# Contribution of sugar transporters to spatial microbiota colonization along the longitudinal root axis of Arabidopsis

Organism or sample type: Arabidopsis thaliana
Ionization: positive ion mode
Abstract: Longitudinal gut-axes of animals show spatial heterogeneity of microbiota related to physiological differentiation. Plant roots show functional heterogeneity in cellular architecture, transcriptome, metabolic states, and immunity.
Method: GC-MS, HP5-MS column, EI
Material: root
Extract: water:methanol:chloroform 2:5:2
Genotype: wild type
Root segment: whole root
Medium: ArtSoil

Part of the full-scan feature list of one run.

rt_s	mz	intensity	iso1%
314	77.022	2.7e5	13
314	184.042	1.8e5	10
314	134.044	1.3e5	10
314	214.052	7.6e4	12
316	146.082	4.2e4	-
316	75.027	3.5e5	-
316	200.073	3.2e5	11
316	68.995	7.2e4	-
316	89.042	4.7e4	10
318	281.055	6.2e5	28
318	265.023	1.1e5	25
318	248.991	6.0e4	-
318	221.088	1.1e6	-
318	73.048	6.8e5	8
318	222.088	2.5e5	-
318	263.115	1.9e5	26
318	223.085	1.3e5	-
318	205.054	8.8e4	21
318	133.018	6.8e4	-
318	175.043	6.1e4	-
318	207.038	6.0e4	-
318	189.024	4.8e4	19
318	262.118	4.2e4	-
319	79.042	1.4e5	-
328	113.054	2.4e5	9
332	281.053	8.2e4	27
334	73.047	2.0e5	-
334	89.040	4.7e4	-
345	102.038	9.4e4	9
345	175.104	4.2e4	14
345	130.069	4.2e4	-
350	152.054	1.8e5	12
351	207.035	5.3e5	-
351	73.047	2.3e5	8
351	295.106	1.4e5	29
351	208.035	1.1e5	-
351	209.030	7.5e4	-
364	207.035	1.3e6	-
364	73.048	6.2e5	8
364	295.106	3.6e5	30
364	208.035	2.9e5	-
364	209.030	1.9e5	-
364	191.003	7.7e4	-
364	225.045	6.9e4	-
364	279.074	4.0e4	27
364	77.022	1.7e5	-
364	130.069	1.2e5	-
364	134.044	1.1e5	10
364	199.065	7.6e4	12
364	184.041	6.5e4	11
364	107.018	6.3e4	5
366	147.068	8.9e5	15
366	73.048	8.3e5	8
366	117.074	4.2e5	11
366	191.093	1.6e5	-
366	190.086	1.4e5	-
366	149.056	1.2e5	-
366	66.021	5.9e4	-
366	133.042	4.4e4	-
366	131.036	4.1e4	14
366	219.089	4.0e4	19
368	131.089	1.3e5	11
368	184.041	5.3e4	10
368	134.044	5.0e4	11
368	110.022	4.6e4	4
372	173.101	5.7e4	12
375	147.067	3.4e5	14
375	73.047	1.8e5	8
375	149.055	4.8e4	-
383	72.081	6.6e4	-
392	105.034	4.9e4	8
394	116.090	2.1e5	11
394	73.047	1.5e5	9
405	73.047	9.4e4	9
405	102.074	6.0e4	-
408	281.052	5.3e4	28
414	147.066	2.4e5	14
414	73.047	1.5e5	9
421	149.056	5.1e5	-
421	100.022	2.8e5	8
421	190.073	2.5e5	17
421	74.048	2.1e5	-
421	134.051	1.6e5	-
421	71.990	1.2e5	-
421	135.046	9.2e4	-
421	150.053	6.8e4	-
421	163.070	5.0e4	-
421	147.068	3.4e6	17
421	73.048	2.2e6	-
421	133.051	1.0e6	-
421	220.084	6.0e5	17
421	235.108	5.3e5	19
421	75.029	3.7e5	-
421	205.097	2.9e5	18
421	131.036	2.6e5	-
421	146.081	2.5e5	-
421	160.026	2.5e5	14
421	86.042	2.5e5	8
421	89.042	1.8e5	9
421	72.038	1.3e5	-
421	162.089	1.3e5	-
421	132.033	1.0e5	-
421	103.045	9.3e4	-
421	69.975	8.0e4	7
421	174.041	7.7e4	-
421	119.035	6.2e4	-
421	86.006	5.3e4	-
421	117.020	4.7e4	-
421	115.004	4.1e4	-
422	267.002	2.0e5	-
422	268.002	5.1e4	-
422	355.073	2.5e5	34
443	70.065	4.1e4	6
444	281.054	3.8e5	27
444	147.067	2.6e5	15
444	369.125	1.4e5	38
444	73.047	1.3e5	-
444	265.022	4.6e4	25
446	241.050	4.7e5	16
446	163.062	8.2e4	15
453	73.048	1.2e6	-
453	132.085	9.4e5	11
453	89.042	1.6e5	9
453	74.048	1.1e5	-
468	228.069	1.2e6	13
468	73.048	1.0e6	8
468	110.022	5.2e5	4
468	184.042	5.0e5	10
468	134.044	4.4e5	9
468	77.022	4.0e5	10
468	68.995	1.6e5	-
468	136.024	9.2e4	5
468	285.090	7.9e4	15
470	281.053	1.2e5	27
471	369.125	4.0e4	36
472	144.121	7.9e4	13
483	147.067	5.7e5	15
483	281.054	4.4e5	-
483	73.047	1.8e5	-
483	369.125	1.4e5	37
483	282.054	1.2e5	-
483	283.052	7.6e4	19
483	149.057	6.9e4	-
483	265.022	4.7e4	-
483	189.089	1.6e5	17
483	171.078	4.4e4	17
489	73.047	8.3e4	8
492	179.054	1.2e5	16
492	135.063	8.2e4	12
492	105.034	6.5e4	8
492	77.037	5.3e4	-
497	175.149	1.2e5	14
499	116.053	9.9e4	-
499	73.047	8.6e4	-
499	132.084	6.3e4	13
503	84.081	8.0e4	6
507	174.114	1.6e5	17
507	73.047	7.6e4	9
512	147.067	2.3e6	17
512	205.109	8.4e5	-
512	117.037	5.8e5	9
512	149.055	3.8e5	-
512	218.117	3.4e5	20
512	103.058	2.1e5	9
512	206.109	1.7e5	-
512	204.100	1.6e5	-
512	203.093	1.6e5	-
512	89.042	1.3e5	9
512	129.074	1.1e5	-
512	217.109	8.2e4	-
512	101.042	5.3e4	12
512	150.053	4.9e4	-
512	163.063	4.9e4	17
512	177.075	4.3e4	19
512	73.048	5.6e6	10
512	300.077	5.5e6	-
512	314.099	4.1e6	29
512	301.074	3.4e6	19
512	283.044	1.6e6	24
512	207.036	1.0e6	-
512	225.055	9.4e5	17
512	191.004	8.0e5	-
512	133.015	7.3e5	14
512	192.993	6.7e5	-
512	211.004	6.6e5	-
512	133.046	5.3e5	15
512	151.035	3.9e5	9
512	75.036	3.6e5	-
512	131.036	3.4e5	-
512	134.998	3.0e5	-
512	191.090	2.4e5	16
512	227.040	2.2e5	-
512	208.035	2.1e5	-
512	189.024	2.1e5	-
512	115.004	2.0e5	13
512	209.028	2.0e5	-
512	298.067	1.7e5	-
512	192.004	1.6e5	-
512	269.027	1.5e5	22
512	180.958	1.5e5	-
512	221.087	1.5e5	23
512	267.011	1.3e5	24
512	194.998	1.3e5	15
512	193.992	1.2e5	-
512	118.999	1.1e5	-
512	212.004	9.7e4	-
512	136.979	9.4e4	-
512	255.010	8.6e4	-
512	120.987	8.4e4	-
512	102.968	8.0e4	-
512	252.995	7.7e4	-
512	164.971	6.8e4	15
512	313.089	6.4e4	-
512	61.013	6.3e4	-
512	178.979	6.3e4	-
512	176.997	6.3e4	-
512	77.013	6.1e4	-
512	103.000	5.8e4	-
512	213.001	5.6e4	7
512	182.969	5.5e4	13
512	72.039	5.2e4	-
512	162.972	5.0e4	-
512	132.036	4.8e4	-
512	190.025	4.4e4	-
512	104.982	4.2e4	-
524	73.047	6.8e4	-
534	174.114	1.9e5	17
534	248.133	4.0e4	26
534	73.047	1.8e5	8
535	147.067	6.3e5	15
535	149.057	7.8e4	-
535	247.084	5.9e4	-
538	341.021	3.9e5	32
538	429.093	2.0e5	44
538	73.047	1.7e5	8
538	324.989	1.0e5	32
541	140.033	1.2e5	5
541	73.047	1.0e5	-
541	151.061	7.3e4	13
541	200.072	5.9e4	11
541	82.065	5.0e4	-
541	77.022	4.2e4	-
550	73.047	2.5e5	8
550	147.067	1.9e5	16
550	189.078	1.2e5	19
550	292.137	1.0e5	26
555	245.068	1.1e5	20
563	73.048	8.7e4	8
563	117.038	8.5e4	9
563	215.148	7.4e4	17
563	145.123	7.1e4	10
563	115.112	5.4e4	8
563	97.102	1.0e5	8
563	127.113	9.0e4	14
563	69.070	5.7e4	10
569	116.054	6.1e4	-
569	204.126	7.8e5	19
569	73.048	4.7e5	8
569	218.105	4.1e5	19
569	147.067	1.8e5	16
569	188.094	1.2e5	-
569	100.058	8.8e4	12
569	278.145	6.1e4	27
581	73.047	5.6e4	9
587	73.047	3.3e5	8
587	219.115	1.9e5	21
587	218.136	1.5e5	-
587	291.152	9.0e4	-
587	117.073	6.9e4	12
587	101.066	6.3e4	11
587	292.157	5.9e4	-
592	147.067	1.6e5	15
592	191.093	5.1e4	17
592	221.086	1.5e5	21
592	73.047	1.4e5	8
592	281.053	5.3e4	28
605	73.047	1.4e5	-
605	160.079	8.0e4	12
605	130.033	4.5e4	-
639	155.100	6.2e4	13
639	73.047	5.0e4	10
646	281.053	2.1e5	27
646	326.969	9.5e4	32
646	415.040	6.7e4	40
646	503.111	5.8e4	49
648	73.048	1.7e6	8
648	147.067	1.4e6	16
648	233.104	4.4e5	19
648	245.068	3.1e5	20
648	189.114	2.8e5	-
648	149.055	2.1e5	-
648	307.126	2.0e5	27
648	191.095	1.9e5	-
648	133.015	1.7e5	13
648	175.062	1.5e5	16
648	265.115	1.4e5	24
648	133.048	1.3e5	14
648	190.095	1.2e5	-
648	217.074	1.0e5	19
648	171.048	4.8e4	14
648	306.151	4.8e4	-
648	75.030	1.6e5	-
648	335.119	1.4e5	27
648	263.133	1.2e5	25
648	101.042	1.2e5	10
648	131.034	7.1e4	14
648	221.086	6.8e4	24
648	319.087	6.0e4	26
648	143.053	4.7e4	16
653	174.114	6.3e4	19
654	73.047	8.4e4	-
667	232.121	8.2e5	20
667	218.104	1.4e5	19
667	100.058	1.4e5	10
667	188.130	8.5e4	-
667	202.073	6.7e4	20
668	73.048	9.8e5	9
668	149.055	5.4e4	-
668	147.067	3.6e5	15
668	156.086	1.5e6	13
668	258.100	1.9e5	21
668	230.104	1.6e5	20
670	84.045	2.6e5	5
670	174.097	1.4e5	13
670	158.066	6.6e4	14
672	174.114	4.2e5	17
672	304.160	1.5e5	28
672	86.042	4.1e4	9
676	314.119	7.5e4	28
680	263.184	9.0e4	22
690	221.086	8.1e4	22
698	73.047	6.6e4	-
700	148.113	3.2e5	10
700	174.096	1.5e5	13
708	159.095	4.3e4	14
708	73.047	9.8e4	-
723	84.045	1.4e5	8
723	129.087	4.3e4	-
723	246.136	1.1e6	22
723	73.047	4.6e5	9
723	128.090	2.8e5	-
723	147.066	2.7e5	16
723	156.085	1.9e5	15
723	230.104	1.7e5	20
723	348.150	9.2e4	31
723	363.173	5.0e4	29
723	149.053	4.7e4	-
723	100.058	4.2e4	-
723	218.109	4.1e4	24
729	96.081	1.0e5	-
729	61.011	6.2e4	-
729	138.128	4.5e4	10
743	355.072	1.1e5	34
743	73.047	1.0e5	9
743	245.103	5.4e4	20
753	74.047	4.5e4	-
753	73.047	4.5e5	-
753	231.136	1.8e5	21
753	116.089	1.6e5	-
753	132.084	1.2e5	-
753	188.093	1.2e5	-
753	141.085	9.2e4	-
753	116.053	6.5e4	-
753	258.123	4.3e4	-
753	218.104	4.0e4	24
762	217.108	4.9e4	21
764	73.047	1.2e5	-
764	156.085	1.2e5	-
764	173.111	9.3e4	13
775	73.047	3.8e5	8
775	217.109	2.9e5	19
775	204.101	2.6e5	19
775	333.175	9.1e4	31
775	189.077	7.8e4	19
775	191.091	4.8e4	17
777	221.085	5.0e4	22
788	186.080	6.8e5	13
788	155.062	6.6e5	-
788	128.050	5.5e5	-
788	171.056	2.5e5	12
788	146.061	2.4e5	-
788	101.039	2.3e5	-
788	129.064	1.3e5	-
788	156.072	1.1e5	-
788	77.038	9.4e4	-
788	127.042	8.9e4	-
788	102.041	8.3e4	-
788	89.039	6.8e4	-
788	130.057	6.4e4	-
788	154.053	6.2e4	-
788	118.065	5.8e4	-
788	116.051	5.6e4	-
788	76.029	5.1e4	-
788	91.054	4.7e4	11
788	73.047	4.4e5	-
788	217.109	3.9e5	25
788	147.066	3.5e5	14
788	319.159	1.6e5	29
788	205.108	9.8e4	-
788	103.056	7.4e4	-
